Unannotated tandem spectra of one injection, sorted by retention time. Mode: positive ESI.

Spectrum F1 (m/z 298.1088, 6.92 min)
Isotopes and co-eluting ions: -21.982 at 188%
61.0134;50, 61.9334;25, 69.9033;25, 75.0240;25, 87.0351;50, 88.0265;25,
97.0326;25, 106.0369;25, 123.9872;25, 125.0961;25, 132.9540;25, 136.0688;100,
141.0663;25, 166.1065;50, 188.0900;21, 192.2450;21, 193.0096;21, 193.1190;50,
193.7856;21, 194.0948;21, 194.2358;21, 195.1260;25, 196.9659;21, 197.1730;21,
200.1005;21, 200.8088;21, 207.0502;21, 210.0743;25, 210.2617;21, 213.8307;21,
234.1199;25, 239.1222;100, 253.1682;25, 262.1029;25, 263.1460;25, 280.0985;25

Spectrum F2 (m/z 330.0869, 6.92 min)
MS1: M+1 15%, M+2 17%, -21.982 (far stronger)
70.0702;25, 82.0516;25, 98.0291;25, 98.9832;25, 110.0776;50, 111.0692;25,
126.9356;25, 136.0737;25, 144.0160;25, 152.0345;25, 156.0778;25, 167.0460;25,
172.1504;25, 176.0276;25, 183.0835;25, 184.0775;25, 192.1515;25, 193.0467;25,
195.0711;25, 198.0680;25, 201.0320;100, 203.0576;25, 205.0611;25, 210.9695;25,
213.2106;25, 216.1758;25, 219.9362;25, 232.0922;50, 237.0427;75, 255.0478;75,
256.0340;50, 267.0566;50, 273.0612;50, 279.0622;50, 285.0762;100, 312.0656;50

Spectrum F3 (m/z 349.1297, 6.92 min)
97.0312;6, 98.0347;9, 136.0655;83, 137.0690;100

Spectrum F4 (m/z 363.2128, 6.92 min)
60.0457;5, 70.0632;5, 84.0818;5, 97.0340;5, 98.0319;10, 113.0762;5,
115.0876;5, 129.1061;5, 136.0655;79, 136.9374;10, 137.0690;100, 138.0679;5,
147.0848;8, 171.1175;5, 175.1226;5, 189.0510;5, 216.1283;8, 227.1198;8,
230.0755;5, 241.1410;8, 245.1381;5, 247.0959;10, 262.1576;19, 276.1797;5,
304.1716;5, 328.1745;5

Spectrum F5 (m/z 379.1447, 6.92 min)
44.0505;20, 58.9962;10, 84.0482;30, 105.0047;20, 120.0535;10, 130.0547;55,
131.0214;20, 136.0655;10, 136.9423;10, 140.0067;10, 145.0635;10, 147.0797;39,
148.0494;100, 157.0625;10, 159.0201;10, 162.1635;10, 166.0521;10, 167.0678;10,
169.0628;20, 170.0474;10, 175.1245;10, 182.0923;10, 193.0721;20, 197.0684;10,
206.0645;10, 209.1058;10, 214.0877;10, 215.0759;88, 217.0673;10, 221.1467;10,
221.8411;10, 224.1012;20, 232.1029;39, 262.1644;20, 304.1055;30, 363.2113;20

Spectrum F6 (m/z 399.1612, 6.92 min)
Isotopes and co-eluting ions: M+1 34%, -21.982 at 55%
61.0112;15, 66.0236;7, 70.0702;15, 71.0856;15, 74.0593;7, 97.0299;29,
100.0782;22, 102.0633;7, 106.1411;7, 111.0470;7, 111.9730;7, 129.1109;15,
131.0423;7, 136.0655;29, 145.0297;7, 148.0494;7, 155.0873;15, 156.0690;7,
168.0666;7, 172.1024;7, 181.1226;7, 199.1057;7, 207.1210;7, 209.0977;7,
214.7977;7, 217.7553;7, 222.8889;7, 227.1134;7, 250.1028;100, 270.9381;7,
286.2924;7, 296.8654;7, 298.1016;7, 302.1455;15, 308.0492;7, 361.2133;15

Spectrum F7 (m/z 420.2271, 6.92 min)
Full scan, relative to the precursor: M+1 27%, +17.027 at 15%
50.0502;20, 60.0457;20, 70.0655;40, 71.0880;40, 84.0856;20, 87.0928;20,
94.9316;20, 97.0271;80, 104.1109;40, 105.0983;20, 110.0717;20, 113.0224;20,
116.0682;20, 123.0548;20, 124.0624;20, 129.1077;60, 130.0932;40, 136.0655;40,
145.8296;20, 147.1121;20, 153.0342;20, 157.0643;40, 158.0398;20, 177.0677;20,
179.0612;20, 186.0851;20, 199.0621;20, 204.1344;60, 216.1180;40, 225.0616;40,
227.0690;20, 236.0333;20, 240.9774;20, 256.1262;40, 258.1183;60, 420.2219;100

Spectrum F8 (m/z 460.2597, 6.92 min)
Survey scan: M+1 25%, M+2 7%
84.0830;9, 116.0742;6, 129.1077;100, 198.1293;9, 216.1407;69, 244.1797;12,
267.1530;5, 309.1627;21, 327.1747;10, 345.1927;5, 363.2006;6, 442.2484;5,
460.2614;24

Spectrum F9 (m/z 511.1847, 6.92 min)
69.0902;4, 70.0690;13, 86.0963;4, 97.0299;9, 119.0118;4, 129.1093;13,
136.0606;4, 157.1030;9, 164.1705;4, 169.1304;4, 184.0813;4, 199.0760;4,
206.0666;13, 214.0980;4, 216.1448;9, 221.0150;4, 226.0473;4, 243.8438;4,
244.1182;4, 249.0527;4, 287.0062;4, 289.0359;4, 294.0728;4, 308.0936;4,
309.1701;9, 327.1824;13, 331.1472;4, 348.0761;4, 363.2032;4, 364.0849;4,
365.1181;13, 367.7114;4, 398.3960;4, 444.7670;4, 460.2433;18, 511.1823;100

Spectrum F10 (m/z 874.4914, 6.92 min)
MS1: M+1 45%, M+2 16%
53.0252;1, 108.9921;1, 126.0631;1, 173.0957;1, 185.0589;1, 203.0756;1,
244.1885;1, 249.1303;1, 261.9619;1, 293.9740;1, 318.0849;1, 329.6554;1,
382.0480;1, 384.2873;1, 384.9543;1, 407.7152;1, 419.1566;1, 452.5034;1,
510.0518;1, 511.1887;1, 518.2255;1, 520.4641;1, 524.0773;1, 532.2454;1,
536.2409;1, 542.0984;1, 553.3073;1, 558.0612;1, 559.1407;1, 579.9849;1,
664.1523;1, 734.0446;1, 752.0649;2, 753.0596;1, 856.4720;1, 874.4940;100

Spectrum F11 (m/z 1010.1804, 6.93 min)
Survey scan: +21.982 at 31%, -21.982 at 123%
450.0375;5, 546.0649;5, 564.0765;76, 631.3272;5, 664.1342;8, 686.1271;100,
870.0984;8, 874.4982;75, 888.1368;11, 1010.1674;15

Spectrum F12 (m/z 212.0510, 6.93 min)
43.0305;18, 44.0524;84, 45.0354;14, 61.9799;5, 68.0266;5, 69.0481;5,
79.9935;5, 80.9769;9, 86.0780;5, 87.0600;14, 89.0659;9, 90.0594;80,
95.0672;5, 98.0097;9, 104.9889;9, 105.9718;5, 114.0692;62, 115.0544;9,
122.9971;100, 123.9825;99, 136.0655;5, 178.8112;5, 197.0941;5

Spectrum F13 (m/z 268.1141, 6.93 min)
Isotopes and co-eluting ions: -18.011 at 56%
43.0203;5, 45.0344;5, 57.0341;5, 59.0502;14, 60.0435;35, 69.0330;5,
73.0301;9, 81.0376;5, 85.0303;23, 87.0390;5, 88.0423;9, 90.0608;9,
91.0437;5, 95.0425;5, 97.0312;9, 98.1252;5, 99.0881;5, 102.0619;5,
106.0499;36, 109.0346;5, 115.0439;5, 118.0524;9, 119.0363;5, 122.1041;5,
122.9955;9, 123.9841;14, 127.0417;9, 130.0531;5, 134.0289;14, 136.0671;100,
137.0673;5, 139.9369;5, 158.9581;14, 196.9738;14, 223.9876;54, 250.9949;9

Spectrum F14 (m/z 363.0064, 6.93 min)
46.9596;13, 60.0468;19, 68.0510;13, 70.0667;13, 84.0457;13, 112.0414;25,
129.1029;25, 130.0884;19, 136.0638;100, 136.9390;19, 147.1172;13, 148.0665;13,
155.0909;6, 157.0837;6, 158.0963;6, 164.0750;6, 167.0914;6, 171.0881;6,
173.0403;6, 176.0593;13, 191.0835;19, 197.1276;13, 216.1200;13, 219.1054;25,
227.1240;19, 230.0755;19, 242.1175;13, 244.1467;19, 245.1293;13, 247.0981;32,
248.0866;19, 248.9617;13, 259.1490;13, 262.1576;76, 276.1844;13, 345.0830;13

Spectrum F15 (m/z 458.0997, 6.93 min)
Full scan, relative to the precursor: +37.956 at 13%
97.0312;16, 134.0517;14, 180.0932;100, 247.0981;5

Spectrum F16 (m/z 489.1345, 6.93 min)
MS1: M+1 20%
184.0794;37, 226.0853;6, 264.0496;100, 280.1032;7, 360.0763;40, 378.0808;20

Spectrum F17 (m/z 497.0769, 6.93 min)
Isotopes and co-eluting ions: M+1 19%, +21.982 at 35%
97.0312;100, 98.9874;6, 173.0273;9, 184.0851;6, 213.0239;7, 264.0473;19,
325.0607;6, 360.0817;7

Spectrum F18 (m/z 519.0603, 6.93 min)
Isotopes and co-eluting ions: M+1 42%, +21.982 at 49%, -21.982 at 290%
50.9751;9, 70.0643;4, 86.0976;9, 97.0312;13, 114.0467;4, 119.0133;4,
120.9761;4, 136.0671;4, 162.0346;4, 179.0499;18, 195.0063;18, 197.1434;4,
206.2179;4, 207.1291;4, 212.0568;9, 213.0218;4, 217.0880;4, 218.1578;4,
218.9910;4, 233.0674;18, 235.0088;9, 243.0697;4, 244.0567;4, 245.0787;4,
260.1000;4, 262.8748;4, 269.0907;4, 292.9436;4, 298.2253;4, 307.1594;9,
308.0961;41, 315.1841;9, 325.0607;4, 339.1641;4, 347.0412;100, 388.9989;9

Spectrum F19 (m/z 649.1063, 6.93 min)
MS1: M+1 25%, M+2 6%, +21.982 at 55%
97.0326;100, 136.0638;5, 195.0063;7, 213.0198;32, 222.9225;5, 227.0817;7,
325.0480;57, 347.0386;5

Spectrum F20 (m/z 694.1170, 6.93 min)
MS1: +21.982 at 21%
97.0312;22, 101.0620;6, 115.8684;6, 116.0515;6, 136.0622;11, 158.0469;11,
209.0205;6, 211.9095;6, 213.0136;6, 217.2599;6, 232.0879;6, 247.1003;6,
272.0821;6, 316.0005;6, 325.0531;44, 347.0438;17, 364.9489;6, 369.0277;11,
370.0732;100, 413.0276;6, 428.0567;22, 442.2749;6, 444.1152;6, 461.0064;6,
468.0274;6, 479.5229;6, 522.0460;6, 524.1191;11, 542.0854;11, 546.9421;6,
565.3055;6, 565.8268;6, 579.3556;6, 584.9980;6, 589.2513;6, 591.4777;6

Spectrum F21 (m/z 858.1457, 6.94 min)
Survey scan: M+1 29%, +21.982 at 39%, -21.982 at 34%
101.8717;10, 227.2638;10, 252.8351;10, 269.2705;10, 301.8476;10, 347.0412;10,
353.0017;10, 359.1196;10, 370.0732;21, 371.0363;10, 428.0160;10, 443.1472;10,
450.0255;10, 471.5426;10, 501.7762;10, 511.1029;21, 519.0448;10, 533.0239;10,
546.0715;10, 564.0698;100, 571.2924;10, 597.2715;9, 609.8389;10, 613.6416;10,
673.8212;10, 686.1419;31, 694.0573;10, 694.3016;10, 711.0881;21, 718.0606;21,
718.9987;10, 736.0640;21, 791.4275;10, 829.2951;10, 840.1524;10, 858.1386;21

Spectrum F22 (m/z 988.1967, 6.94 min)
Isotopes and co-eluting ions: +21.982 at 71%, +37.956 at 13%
524.0773;5, 542.0821;12, 664.1450;100

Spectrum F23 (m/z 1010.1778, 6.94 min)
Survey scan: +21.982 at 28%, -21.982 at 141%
450.0315;7, 524.0837;7, 542.0952;7, 546.0781;7, 564.0732;94, 664.1523;37,
666.1458;7, 686.1198;100, 870.1191;10, 888.1451;10

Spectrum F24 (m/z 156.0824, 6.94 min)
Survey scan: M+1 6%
56.0525;14, 68.0510;5, 81.0466;8, 82.0568;17, 83.0643;67, 93.0487;41,
95.0632;11, 110.0762;100

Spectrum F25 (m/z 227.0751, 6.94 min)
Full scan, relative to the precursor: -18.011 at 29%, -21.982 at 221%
56.0504;8, 66.0385;5, 72.0797;5, 81.0503;5, 82.0555;21, 83.0643;59,
93.0501;31, 95.0645;10, 101.0225;5, 110.0762;100, 126.0237;5, 164.1148;5

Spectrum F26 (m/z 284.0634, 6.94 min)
46.0483;20, 55.0010;20, 60.0458;20, 69.0354;20, 81.0364;20, 84.0432;20,
85.0317;20, 86.1029;20, 97.0383;20, 98.0654;20, 100.0319;20, 101.0578;20,
104.0035;20, 106.0457;20, 108.0508;20, 111.0767;40, 112.0549;60, 122.0312;40,
123.0424;20, 125.0003;20, 126.0584;40, 127.0323;20, 136.0656;80, 137.0641;20,
138.0168;20, 146.0267;20, 147.0560;20, 149.1339;20, 152.0606;100, 168.0813;40,
182.0773;20, 184.0434;20, 184.1673;20, 192.0777;20, 193.9364;20, 274.0005;60

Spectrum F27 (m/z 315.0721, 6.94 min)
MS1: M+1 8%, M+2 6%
40.9138;5, 60.0534;5, 69.0354;10, 70.0668;40, 75.0533;10, 81.0187;5,
84.0805;10, 85.0433;5, 86.0403;5, 89.0461;5, 96.0468;10, 97.0299;100,
100.0460;5, 103.0582;5, 107.0466;5, 109.0670;10, 112.8881;10, 114.0633;10,
117.0758;5, 130.0501;5, 132.0644;5, 152.0779;5, 153.0761;10, 155.8743;5,
156.0726;5, 161.0648;5, 173.1015;5, 182.0507;10, 187.1181;10, 213.0118;5,
237.1078;5, 247.7173;5, 255.1198;5, 257.0877;5, 260.9600;5, 272.1426;10

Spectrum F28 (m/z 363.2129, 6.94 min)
97.0327;100, 113.0374;6, 136.0640;28, 136.9342;9, 227.1158;6, 232.9496;4,
247.1050;11, 248.0846;7, 259.1515;4, 262.1646;16

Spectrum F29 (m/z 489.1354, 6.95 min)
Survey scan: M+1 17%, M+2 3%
184.0796;26, 226.0897;5, 264.0521;100, 360.0767;34, 378.0866;11

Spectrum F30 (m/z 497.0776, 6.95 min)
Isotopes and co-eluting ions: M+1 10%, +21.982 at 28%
97.0299;76, 98.9861;5, 104.1095;5, 112.0534;5, 173.0238;7, 184.0796;34,
213.0282;7, 226.0876;11, 227.0692;5, 246.0435;5, 248.9775;5, 264.0544;80,
280.1011;7, 325.0610;7, 360.0740;100, 363.0161;5, 378.0893;33, 489.1483;5

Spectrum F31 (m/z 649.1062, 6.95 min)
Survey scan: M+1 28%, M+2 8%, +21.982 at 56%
97.0313;100, 195.0143;4, 213.0220;27, 227.0671;4, 325.0534;32

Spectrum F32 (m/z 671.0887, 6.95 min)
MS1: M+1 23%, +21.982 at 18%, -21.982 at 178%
325.0534;5, 347.0389;100

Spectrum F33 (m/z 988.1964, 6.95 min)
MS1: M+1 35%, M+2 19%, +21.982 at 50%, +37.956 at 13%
450.0468;5, 524.0907;5, 542.0859;12, 564.0670;7, 664.1493;100

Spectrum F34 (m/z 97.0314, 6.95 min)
41.0397;50, 43.0213;43, 44.0021;43, 45.0146;43, 47.0291;43, 48.9174;43,
50.0006;43, 51.0254;50, 52.0149;43, 54.9187;43, 56.9037;43, 59.9228;43,
60.9059;43, 62.0176;43, 65.0327;43, 68.0615;43, 69.0377;50, 71.0892;43,
72.0022;43, 73.8842;43, 74.0316;43, 79.0424;43, 80.0262;43, 81.8786;43,
82.1128;50, 82.9337;43, 89.0766;43, 93.1287;43, 95.0262;100

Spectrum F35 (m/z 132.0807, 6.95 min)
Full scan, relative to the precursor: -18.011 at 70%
41.0397;17, 42.0342;7, 43.0305;17, 44.0515;100, 58.0673;10, 62.9296;14,
68.0510;35, 69.0704;10, 86.0611;14, 90.0595;10

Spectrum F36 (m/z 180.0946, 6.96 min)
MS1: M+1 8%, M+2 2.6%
42.0361;5, 56.0504;5, 56.9674;9, 58.0651;5, 68.0487;9, 69.0447;23,
79.0324;5, 81.0466;7, 82.0313;5, 83.0617;12, 85.0783;5, 93.0474;10,
94.0410;9, 95.0604;11, 97.0410;9, 107.0292;77, 108.0581;14, 109.0421;9,
110.0733;46, 111.0560;5, 121.0427;11, 124.0546;12, 134.0388;9, 135.0707;100,
136.0640;5, 138.0696;21, 139.0656;17, 149.0498;23, 151.0675;29, 152.0589;17,
162.0884;5, 163.0686;49, 164.0626;9, 165.0668;27, 180.0915;26

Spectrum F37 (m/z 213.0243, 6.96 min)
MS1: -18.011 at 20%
43.0305;7, 44.0524;20, 45.0543;27, 56.9674;13, 58.9164;7, 70.0656;100,
82.0377;7, 83.0630;7, 88.0609;13, 90.0515;7, 91.0639;13, 93.0447;7,
95.0591;7, 97.0327;7, 98.9847;13, 107.0292;7, 109.0450;7, 110.0777;13,
110.9804;7, 115.0711;13, 116.0531;7, 121.0427;7, 122.0793;13, 123.0019;20,
123.9811;20, 124.9815;20, 135.0658;13, 137.0987;7, 138.0746;13, 147.0560;7,
151.0727;13, 157.8192;7, 163.0758;7, 163.9654;7, 165.0776;7, 178.0604;7

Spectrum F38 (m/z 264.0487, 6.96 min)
41.0415;22, 56.0514;34, 60.0828;22, 69.0365;22, 70.0656;22, 86.1029;34,
87.0352;22, 88.0239;56, 90.0409;22, 97.0784;34, 98.0654;22, 104.1052;22,
108.0479;11, 110.0688;11, 111.0530;11, 112.0519;56, 114.0393;22, 115.0711;11,
122.0312;22, 123.9811;22, 125.0019;11, 125.1512;11, 131.0601;11, 134.0323;56,
136.9375;11, 143.0833;22, 152.0762;22, 158.0294;22, 160.0462;100, 160.9578;11,
175.0595;34, 177.0698;22, 184.0758;45, 186.9681;22, 200.1325;34, 242.9232;45

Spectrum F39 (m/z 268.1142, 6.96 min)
59.0491;19, 60.0469;91, 61.0365;6, 69.0342;12, 82.0402;6, 83.0515;6,
84.0432;6, 85.0343;12, 88.0437;12, 90.1022;6, 91.0371;6, 97.0286;12,
106.0529;58, 114.0393;6, 115.0440;6, 118.0571;6, 119.0318;6, 127.0418;12,
130.0421;6, 134.0339;6, 136.0656;100, 143.0564;6, 145.0569;6, 147.0509;6,
152.0312;6, 158.9565;19, 160.0516;6, 163.0435;6, 169.1123;6, 176.9688;25,
180.1764;12, 184.0624;12, 196.9720;12, 223.9836;48, 250.1275;12, 250.9996;25

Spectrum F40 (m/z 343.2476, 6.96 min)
70.0656;4, 72.0821;46, 97.0313;100, 98.0334;81, 113.0389;6, 175.1228;4,
228.0805;6

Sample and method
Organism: Homo sapiens
MS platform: ABI Sciex 6600 TripleTOF
Preparation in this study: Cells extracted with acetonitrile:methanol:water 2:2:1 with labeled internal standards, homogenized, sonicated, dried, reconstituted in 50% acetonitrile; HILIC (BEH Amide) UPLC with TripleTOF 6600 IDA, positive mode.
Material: breast cancer cells
Genotype: YEATS9 knockdown
Strain: MCF-7
Run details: sample source: MCF-7 cell; chromatography: Reversed phase; ACQUITY UPLC BEH Amide (100 x 2.1mm,1.7um)
Study: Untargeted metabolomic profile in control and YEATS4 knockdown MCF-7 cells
